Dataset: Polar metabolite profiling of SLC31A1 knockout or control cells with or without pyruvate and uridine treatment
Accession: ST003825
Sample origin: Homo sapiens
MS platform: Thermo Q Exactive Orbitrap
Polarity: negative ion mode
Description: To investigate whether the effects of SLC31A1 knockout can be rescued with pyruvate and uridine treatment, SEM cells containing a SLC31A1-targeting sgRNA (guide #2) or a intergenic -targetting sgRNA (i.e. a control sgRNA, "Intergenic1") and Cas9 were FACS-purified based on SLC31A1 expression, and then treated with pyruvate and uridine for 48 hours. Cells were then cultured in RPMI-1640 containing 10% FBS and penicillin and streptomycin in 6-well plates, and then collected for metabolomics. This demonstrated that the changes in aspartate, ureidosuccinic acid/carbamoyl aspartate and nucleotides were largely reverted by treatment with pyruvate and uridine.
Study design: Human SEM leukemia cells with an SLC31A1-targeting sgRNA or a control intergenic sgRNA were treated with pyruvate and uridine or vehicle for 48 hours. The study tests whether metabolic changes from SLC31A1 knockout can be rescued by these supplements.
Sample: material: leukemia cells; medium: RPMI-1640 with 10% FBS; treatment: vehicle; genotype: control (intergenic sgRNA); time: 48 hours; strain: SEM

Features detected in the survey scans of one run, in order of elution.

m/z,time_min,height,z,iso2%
105.019,0.20,3.8e5,-,-
99.009,0.31,2.6e5,-,-
105.019,0.41,3.6e5,1,-
75.009,0.43,4.3e5,-,-
105.019,0.60,4.1e5,-,-
272.883,0.60,1.1e5,-,-
116.929,0.65,4.2e5,-,-
75.009,0.67,4.2e5,-,-
117.019,0.67,3.1e5,-,-
116.929,0.77,3.9e5,-,-
105.019,0.96,3.6e5,-,-
135.030,1.01,6.0e5,-,-
117.019,1.01,2.8e5,1,-
105.019,1.14,3.6e5,-,-
91.022,1.14,3.0e5,-,-
117.019,1.24,3.0e5,-,-
99.009,1.27,2.6e5,-,-
534.302,1.47,9.0e4,-,-
747.522,1.48,3.0e5,-,-
865.510,1.48,1.4e5,1,-
819.524,1.48,1.2e5,1,-
867.525,1.48,1.0e5,1,-
332.175,1.48,8.4e4,2,-
325.185,1.50,1.1e6,1,-
654.305,1.50,8.5e5,1,9
883.541,1.50,7.0e5,1,-
75.009,1.50,4.6e5,-,-
834.534,1.50,4.5e5,1,-
836.551,1.50,4.3e5,1,-
786.536,1.50,3.2e5,1,-
838.568,1.50,3.0e5,-,-
484.306,1.50,2.9e5,-,-
339.201,1.50,2.8e5,1,-
810.534,1.50,2.8e5,1,-
760.520,1.50,2.4e5,-,-
861.557,1.50,2.3e5,1,-
812.550,1.50,1.9e5,1,-
863.572,1.50,1.4e5,1,-
775.555,1.50,1.4e5,-,-
98.398,1.50,1.3e5,-,-
857.526,1.50,1.2e5,-,-
911.571,1.50,1.1e5,-,-
913.587,1.50,1.0e5,-,-
463.264,1.50,8.1e4,-,-
774.541,1.50,7.7e4,-,-
311.169,1.52,1.1e6,-,-
788.551,1.53,1.1e6,1,18
284.260,1.53,3.5e5,-,-
748.534,1.53,3.1e5,1,-
312.291,1.53,3.0e5,-,-
297.154,1.55,4.5e5,1,-
485.992,1.55,2.9e5,-,-
626.274,1.55,1.5e5,-,-
506.980,1.55,1.4e5,-,-
434.310,1.55,8.9e4,-,-
265.029,1.55,1.0e6,1,-
276.988,1.55,9.2e5,1,-
766.547,1.55,8.8e5,-,-
275.979,1.55,7.0e5,-,-
764.530,1.55,5.7e5,1,-
281.249,1.55,5.6e5,1,-
722.517,1.55,5.6e5,1,-
260.993,1.55,4.7e5,1,-
750.551,1.55,4.1e5,-,-
391.025,1.55,4.0e5,1,-
447.136,1.55,3.3e5,-,-
122.991,1.55,2.7e5,-,-
337.013,1.55,2.0e5,-,-
108.003,1.55,1.9e5,-,-
312.172,1.55,1.9e5,-,-
892.577,1.55,1.7e5,-,-
269.249,1.55,1.6e5,-,-
746.517,1.55,1.5e5,-,-
223.029,1.55,1.4e5,-,-
154.996,1.55,1.4e5,-,-
154.985,1.55,1.3e5,-,-
945.362,1.55,1.3e5,-,-
328.287,1.55,1.3e5,-,-
253.217,1.55,1.2e5,-,-
241.217,1.55,1.2e5,-,-
298.943,1.55,1.1e5,-,-
336.328,1.55,1.0e5,-,-
279.233,1.55,9.9e4,-,-
416.947,1.55,9.6e4,-,-
311.296,1.55,9.4e4,-,-
306.027,1.55,9.3e4,-,-
289.980,1.55,8.9e4,-,-
297.048,1.55,8.7e4,-,-
773.540,1.55,8.4e4,-,-
393.770,1.55,8.3e4,-,-
282.280,1.55,7.6e4,-,-
347.035,1.57,1.4e6,1,-
420.034,1.57,3.9e5,-,-
259.984,1.57,3.1e5,-,-
383.000,1.57,2.4e5,-,-
363.978,1.57,1.3e5,-,-
388.061,1.57,1.2e5,-,-
422.772,1.57,1.2e5,-,-
288.016,1.57,7.5e4,-,-
180.013,1.58,6.7e5,-,-
248.080,1.58,4.6e5,2,-
168.966,1.58,3.1e5,-,-
151.981,1.58,2.9e5,-,-
742.543,1.58,2.6e5,-,-
185.969,1.58,2.4e5,-,-
305.019,1.58,2.1e5,-,-
423.227,1.58,2.0e5,-,-
94.753,1.58,1.7e5,-,-
105.751,1.58,1.5e5,-,-
894.592,1.58,1.4e5,-,-
179.017,1.58,1.4e5,-,-
182.028,1.58,1.3e5,-,-
290.991,1.58,1.3e5,-,-
316.011,1.58,1.2e5,-,-
225.010,1.58,1.1e5,-,-
150.015,1.58,8.9e4,-,-
154.994,1.58,8.4e4,-,-
394.007,1.58,7.3e4,-,-
224.003,1.59,3.2e5,-,-
350.014,1.59,3.0e5,-,-
426.988,1.59,2.4e5,-,-
423.074,1.59,1.9e5,-,-
341.061,1.59,1.3e5,-,-
297.244,1.59,7.6e4,-,-
408.981,1.60,8.0e5,1,20
767.550,1.60,3.9e5,-,-
228.023,1.60,2.3e5,-,-
257.990,1.60,1.5e5,-,-
318.999,1.60,1.4e5,-,-
896.608,1.60,1.2e5,-,-
241.072,1.60,1.1e5,-,-
277.145,1.60,1.1e5,-,-
269.212,1.60,9.9e4,-,-
176.028,1.60,9.2e4,-,-
230.995,1.60,9.1e4,-,-
289.024,1.60,9.0e4,-,-
156.996,1.60,7.8e4,-,-
423.044,1.62,4.1e5,-,-
227.202,1.62,3.0e5,-,-
426.997,1.62,2.5e5,-,-
698.562,1.62,1.2e5,-,-
421.038,1.62,7.4e4,-,-
309.171,1.62,6.5e5,1,-
870.593,1.62,5.4e5,1,-
818.560,1.62,5.0e5,1,-
212.003,1.62,4.4e5,-,-
868.578,1.62,4.1e5,1,-
842.563,1.62,3.6e5,1,-
798.254,1.62,3.2e5,1,-
274.003,1.62,1.5e5,-,-
233.155,1.62,1.4e5,-,-
239.060,1.62,1.4e5,-,-
334.001,1.62,1.4e5,-,-
893.581,1.62,1.2e5,-,-
832.575,1.62,8.8e4,-,-
344.979,1.62,7.5e4,-,-
846.594,1.65,9.3e5,1,-
792.545,1.65,6.9e5,1,26
844.577,1.65,2.9e5,1,-
205.160,1.65,1.8e5,-,-
866.561,1.65,1.5e5,1,-
828.580,1.65,9.7e4,-,-
810.534,1.65,8.7e4,-,-
528.273,1.65,8.2e4,-,-
354.102,1.65,8.1e4,-,-
376.252,1.65,8.0e4,-,-
269.140,1.67,1.2e5,-,-
854.598,1.67,1.4e5,-,-
122.991,1.67,1.2e5,-,-
156.001,1.67,9.5e4,-,-
872.607,1.70,1.7e5,-,-
860.616,1.70,1.2e5,-,-
806.560,1.70,1.0e5,-,-
774.550,1.70,8.7e4,-,-
143.072,1.70,7.9e4,-,-
146.025,1.70,7.8e4,-,-
834.590,1.70,7.5e4,-,-
763.567,1.72,4.8e5,1,-
856.613,1.72,9.1e4,-,-
239.129,1.74,1.0e5,-,-
584.359,1.77,1.4e5,1,-
226.028,1.77,1.1e5,-,-
480.310,1.77,9.6e4,-,-
752.561,1.77,9.0e4,-,-
154.985,1.77,8.7e4,-,-
153.991,1.80,1.6e5,-,-
122.991,1.80,1.5e5,-,-
108.004,1.80,1.1e5,-,-
761.552,1.80,1.0e5,-,-
336.012,1.80,1.0e5,-,-
778.568,1.80,7.8e4,-,-
350.015,1.82,1.9e5,-,-
423.228,1.82,1.3e5,-,-
379.204,1.82,1.3e5,-,-
378.943,1.82,1.2e5,-,-
379.032,1.82,3.8e5,-,-
154.996,1.82,1.4e5,-,-
112.988,1.82,1.3e5,-,-
768.556,1.82,1.2e5,-,-
251.483,1.82,1.2e5,-,-
